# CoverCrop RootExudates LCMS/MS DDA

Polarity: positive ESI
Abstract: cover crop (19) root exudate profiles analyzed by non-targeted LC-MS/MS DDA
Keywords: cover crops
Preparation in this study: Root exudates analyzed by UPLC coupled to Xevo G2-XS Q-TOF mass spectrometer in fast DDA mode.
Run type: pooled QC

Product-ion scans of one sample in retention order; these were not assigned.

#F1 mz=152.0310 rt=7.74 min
150.0432/34;
133.0785/19;
127.0581/44;
126.9653/23;
126.0489/100;
124.9699/18;
124.9635/19;
124.0753/16;
100.9633/38;
98.9673/49;
70.9878/25;
69.9938/45;
69.9835/25;
58.0660/36

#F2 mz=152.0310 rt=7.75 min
127.9613/29;
126.9645/89;
126.9566/100;
126.0471/100;
124.9766/85;
124.9644/77;
119.0619/31;
104.0556/41;
102.0496/71;
97.9488/28;
70.9946/47;
69.9912/50;
58.0633/27;
57.9364/33

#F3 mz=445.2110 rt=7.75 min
445.2118/100;
427.2280/54;
399.1978/48;
392.1698/44;
371.1020/41;
370.0492/55;
323.1058/87;
299.2501/39;
273.1687/53;
272.1646/47;
261.1596/43;
244.1519/41;
243.1575/41;
128.1025/45

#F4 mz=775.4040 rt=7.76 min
775.4019/13;
765.4336/3;
694.9883/7;
562.1680/4;
514.2443/5;
499.2542/6;
438.2559/5;
423.2164/4;
422.1515/3;
400.2032/22;
399.2184/25;
399.1975/100;
363.0688/6;
117.0977/3

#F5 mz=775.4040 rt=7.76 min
775.4144/24;
750.4141/9;
748.1832/8;
743.0594/15;
693.9481/15;
639.8387/10;
496.8574/8;
428.7360/8;
400.2134/10;
400.2000/16;
399.2177/21;
399.1936/100;
357.0771/9;
229.0528/15

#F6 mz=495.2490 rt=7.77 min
454.3134/7;
452.2297/7;
439.0569/8;
410.3428/11;
407.0109/10;
388.2123/33;
387.2170/100;
373.0292/10;
311.0989/8;
283.1500/14;
230.0901/8;
209.1207/8;
149.0241/7;
95.0875/13

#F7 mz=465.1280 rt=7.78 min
447.2496/9;
424.1776/9;
415.2608/9;
382.1007/8;
351.9920/7;
330.2115/8;
301.1390/8;
290.0826/12;
266.1231/14;
265.1085/100;
207.0681/33;
195.1039/9;
149.0311/8;
109.1020/7

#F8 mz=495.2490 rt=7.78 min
487.7100/6;
477.2741/8;
438.1650/6;
435.2204/7;
410.1003/15;
388.2190/29;
388.2029/6;
387.2142/100;
382.2946/8;
341.2116/7;
232.1638/20;
205.1019/8;
166.1302/7;
138.0969/10

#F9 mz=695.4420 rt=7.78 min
681.2535/100;
678.3317/64;
667.8724/41;
667.3560/52;
661.3850/91;
646.3615/67;
536.3528/37;
511.9360/79;
438.2281/41;
354.1746/34;
305.1639/32;
266.0782/33;
245.2253/67;
245.1348/48

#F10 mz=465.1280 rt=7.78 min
424.1809/16;
419.1311/17;
416.7892/11;
366.2410/11;
321.2236/18;
307.1499/11;
266.1210/10;
266.1099/26;
265.1083/100;
265.0976/28;
241.0780/12;
207.0703/50;
140.1182/11;
125.0630/9

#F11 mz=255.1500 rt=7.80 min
225.1154/56;
213.1554/72;
194.0843/82;
185.1216/76;
185.1136/85;
181.1261/55;
171.1242/73;
135.1189/62;
133.1001/55;
121.0980/54;
119.0842/58;
115.0314/54;
114.1001/53;
109.1098/100

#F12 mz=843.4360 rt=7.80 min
843.4343/100;
834.5494/5;
828.4727/6;
808.3264/5;
774.6266/5;
773.9088/5;
763.6478/7;
731.3445/4;
571.2887/5;
564.7744/5;
387.1935/4;
281.1409/6;
227.0899/6;
99.0489/8

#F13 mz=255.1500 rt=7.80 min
224.1526/42;
205.1943/52;
202.1481/100;
185.1324/69;
185.1227/59;
185.1144/76;
172.1126/57;
158.1206/55;
149.1309/66;
135.1130/53;
129.0780/38;
95.0889/56;
81.0781/37;
67.0566/48

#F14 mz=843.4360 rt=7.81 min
843.4380/100;
827.4586/8;
818.3347/3;
765.1899/3;
752.1935/3;
751.0650/3;
597.2742/2;
585.3812/3;
545.7229/5;
543.0692/3;
481.2959/3;
465.7418/3;
329.1358/3;
315.1385/3

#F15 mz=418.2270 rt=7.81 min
418.2272/76;
401.2802/30;
377.1595/28;
374.2030/37;
334.2607/40;
331.1681/35;
315.2657/100;
302.2319/27;
195.1579/45;
164.0729/28;
157.1072/26;
135.0839/42;
129.1073/33;
121.0999/51

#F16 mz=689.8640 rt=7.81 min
672.3895/44;
658.2810/62;
644.1964/42;
553.3214/100;
522.2641/56;
489.2960/46;
457.2350/48;
370.2683/60;
307.2056/81;
265.1059/44;
229.2041/80;
191.1295/92;
173.1142/49;
133.0829/42

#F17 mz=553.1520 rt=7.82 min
530.2904/7;
495.1271/7;
485.3044/8;
454.1276/9;
454.1036/13;
453.1153/100;
413.1626/5;
387.3080/6;
373.2484/5;
265.1191/13;
265.1055/25;
265.0930/6;
247.0574/7;
207.0629/12

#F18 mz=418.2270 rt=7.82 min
401.2645/36;
389.0426/40;
336.2629/37;
335.2751/36;
290.1212/43;
290.1113/100;
279.1265/28;
183.1008/27;
180.1492/43;
166.1048/44;
158.1228/27;
149.0272/89;
129.0757/28;
105.0320/27

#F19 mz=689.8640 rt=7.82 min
689.8733/100;
680.8290/5;
673.4138/7;
649.3487/8;
632.3169/4;
608.3304/5;
590.2420/12;
476.2968/4;
355.1459/5;
352.1743/7;
265.1180/21;
265.1056/7;
215.0943/8;
195.1317/5

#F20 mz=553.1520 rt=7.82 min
507.2180/5;
463.3038/5;
454.1153/16;
453.1168/100;
305.1154/11;
305.1003/15;
266.1157/9;
265.1186/21;
265.1058/24;
247.0605/16;
224.0893/7;
207.0644/9;
112.1201/6;
69.0706/5

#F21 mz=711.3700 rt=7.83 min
711.3789/100;
702.0467/10;
695.4274/7;
695.3928/10;
595.1820/5;
495.2828/8;
489.1798/5;
460.7569/11;
441.0243/5;
378.2520/6;
359.1662/5;
352.1821/7;
227.0933/11;
227.0796/6

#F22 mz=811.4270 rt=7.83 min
811.4293/100;
779.5211/2;
770.3433/2;
768.6350/2;
730.4006/1;
730.2267/1;
727.3455/2;
710.0125/2;
667.4086/2;
538.3203/3;
452.2497/3;
404.1410/2;
294.1707/1;
160.0745/2

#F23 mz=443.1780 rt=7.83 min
426.0821/100;
403.1976/58;
402.2116/47;
402.1271/37;
363.3124/58;
361.8723/36;
325.2739/47;
310.0921/37;
268.7297/36;
261.1508/37;
149.0260/57;
139.1166/61;
95.0858/46;
92.0613/46

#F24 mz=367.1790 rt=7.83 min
331.1957/51;
285.1958/100;
285.1266/51;
283.1553/57;
265.1704/54;
239.1296/49;
220.9598/57;
194.1367/97;
150.0543/50;
147.0894/100;
139.0571/70;
137.0394/53;
136.0595/71;
107.0851/71

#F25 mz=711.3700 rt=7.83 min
672.2897/47;
671.2751/34;
632.0098/26;
623.3770/41;
592.3347/31;
575.6252/24;
525.8279/26;
468.2464/34;
388.0051/22;
372.1878/22;
281.1248/23;
265.1126/22;
250.1115/28;
133.0911/100

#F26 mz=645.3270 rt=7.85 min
645.3359/100;
611.8680/7;
605.3081/6;
571.7929/9;
563.2640/20;
563.2487/12;
562.2672/5;
529.2612/5;
527.7377/6;
463.1958/5;
295.1443/5;
265.1019/7;
215.0927/10;
81.0807/7

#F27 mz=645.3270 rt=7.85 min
597.8123/24;
586.6042/24;
563.2823/31;
563.2593/36;
549.3400/28;
545.3118/33;
337.1312/49;
225.0808/23;
215.1054/100;
215.0945/42;
196.1019/28;
150.0941/67;
149.0190/44;
111.0462/38

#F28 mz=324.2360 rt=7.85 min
324.2336/100;
319.1964/52;
310.1263/50;
297.1805/98;
284.1057/68;
233.0865/61;
224.1255/67;
195.1858/48;
183.0929/72;
181.1638/50;
127.0465/61;
109.1047/48;
109.0618/85;
69.0725/93

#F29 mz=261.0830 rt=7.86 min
246.1356/14;
233.1192/11;
183.0811/18;
159.0527/37;
159.0424/100;
156.0913/14;
155.0953/11;
155.0847/65;
153.0695/12;
131.0560/11;
131.0469/26;
129.0695/43;
105.0336/40;
103.0586/13

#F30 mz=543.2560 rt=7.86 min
543.2479/32;
534.7979/24;
534.7741/100;
534.2870/27;
534.2657/33;
525.3242/23;
515.2466/23;
514.2558/40;
502.2273/37;
439.2310/23;
356.1523/26;
282.1413/28;
281.1028/22;
167.1138/28
